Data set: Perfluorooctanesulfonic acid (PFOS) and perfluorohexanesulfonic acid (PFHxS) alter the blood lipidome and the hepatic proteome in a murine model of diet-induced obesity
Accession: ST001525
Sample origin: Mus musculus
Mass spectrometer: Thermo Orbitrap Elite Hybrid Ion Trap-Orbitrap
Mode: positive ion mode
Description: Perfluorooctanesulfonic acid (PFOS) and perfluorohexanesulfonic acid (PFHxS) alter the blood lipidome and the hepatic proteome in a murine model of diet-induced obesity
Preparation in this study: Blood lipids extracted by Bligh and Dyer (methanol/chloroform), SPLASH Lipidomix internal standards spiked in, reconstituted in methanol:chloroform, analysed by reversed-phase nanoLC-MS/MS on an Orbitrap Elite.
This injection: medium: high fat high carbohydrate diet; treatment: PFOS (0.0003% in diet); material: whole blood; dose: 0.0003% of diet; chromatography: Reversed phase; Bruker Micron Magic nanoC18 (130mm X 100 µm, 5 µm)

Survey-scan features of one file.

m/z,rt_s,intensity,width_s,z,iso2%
852.247,2570,2.0e3,29,1,-
354.543,2570,1.8e3,57,-,-
403.018,2570,1.7e3,38,-,-
354.599,2570,1.6e3,40,-,-
355.543,2570,1.5e3,41,-,-
536.164,2570,1.3e3,36,-,-
763.197,2570,1.3e3,36,-,-
385.177,2570,1.3e3,24,-,-
1170.276,2570,1.3e3,38,1,-
704.209,2570,1.3e3,22,-,-
1301.317,2570,1.1e3,18,1,-
927.266,2570,1.1e3,19,-,-
705.190,2570,8.8e2,30,-,-
517.122,2570,8.8e2,29,-,-
565.565,2575,1.2e4,26,2,-
760.584,2575,1.1e4,26,1,-
639.627,2575,1.1e4,23,1,10
758.568,2575,1.0e4,26,1,-
1042.265,2575,7.4e3,124,-,-
855.205,2575,7.4e3,38,1,61
369.352,2575,7.2e3,26,1,-
782.568,2575,7.1e3,26,1,-
534.969,2575,6.5e3,103,1,35
788.615,2575,6.4e3,27,1,-
369.085,2575,6.1e3,30,1,-
799.181,2575,5.5e3,40,-,-
403.981,2575,5.0e3,108,-,-
443.104,2575,3.4e3,36,-,-
801.180,2575,3.1e3,29,-,-
734.567,2575,2.9e3,26,1,-
810.599,2575,2.9e3,26,1,-
639.071,2575,2.8e3,93,-,-
786.599,2575,2.7e3,30,1,-
595.135,2575,2.5e3,26,-,-
595.582,2575,2.5e3,20,1,-
1073.306,2575,2.4e3,38,1,-
784.584,2575,2.4e3,26,-,-
457.083,2575,2.1e3,66,-,-
601.309,2575,2.0e3,20,-,-
840.440,2575,2.0e3,23,1,-
513.142,2575,1.7e3,19,-,-
609.988,2575,1.6e3,111,-,-
808.584,2575,1.5e3,34,-,-
508.084,2575,1.2e3,32,-,-
577.518,2575,1.1e3,35,-,-
353.267,2575,1.1e3,15,-,-
610.985,2575,1.1e3,107,-,-
814.631,2575,1.0e3,15,-,-
684.006,2575,9.0e2,89,-,-
385.117,2575,8.8e2,24,-,-
570.190,2579,2.3e3,23,1,-
576.159,2579,2.3e3,33,-,-
562.143,2579,2.2e3,28,-,-
387.275,2579,1.4e3,24,-,-
519.524,2579,1.0e3,17,-,-
367.336,2579,8.4e2,19,-,-
1076.304,2579,8.0e2,18,-,-
635.127,2581,1.6e3,24,-,-
531.101,2581,1.3e3,36,-,-
859.202,2581,1.1e3,30,-,-
621.095,2581,9.0e2,15,-,-
365.113,2582,7.6e3,18,1,-
524.114,2582,1.7e3,15,-,-
532.100,2582,1.6e3,35,-,-
354.718,2582,1.2e3,20,-,-
803.158,2582,9.5e2,48,-,-
383.331,2585,6.3e3,24,1,-
365.320,2585,3.6e3,20,1,-
545.115,2585,9.8e2,42,-,-
413.325,2589,1.6e3,32,-,-
354.729,2589,1.3e3,24,-,-
355.400,2589,9.4e2,18,-,-
354.772,2593,1.2e3,79,-,-
362.341,2595,3.6e3,32,-,-
354.685,2595,2.5e3,29,-,-
355.472,2595,2.3e3,22,-,-
354.668,2595,2.1e3,35,-,-
355.460,2595,2.1e3,8,-,-
355.567,2595,1.7e3,10,-,-
354.761,2595,1.6e3,24,-,-
354.751,2595,1.6e3,9,-,-
354.697,2595,1.6e3,21,-,-
355.521,2595,1.4e3,41,-,-
355.325,2595,1.4e3,42,3,-
355.510,2595,1.4e3,40,-,-
501.375,2595,1.3e3,45,-,-
354.589,2595,1.3e3,40,-,-
354.579,2595,1.3e3,17,-,-
354.557,2595,1.1e3,23,-,-
458.971,2595,9.4e2,38,-,-
931.492,2595,8.1e2,13,-,-
355.448,2599,1.4e3,19,-,-
354.692,2599,1.4e3,23,-,-
354.813,2599,9.9e2,46,-,-
355.374,2601,1.0e3,47,-,-
355.500,2602,1.5e3,43,-,-
355.487,2602,1.5e3,62,-,-
354.661,2602,1.2e3,62,-,-
354.649,2604,1.6e3,38,-,-
355.495,2604,1.5e3,46,-,-
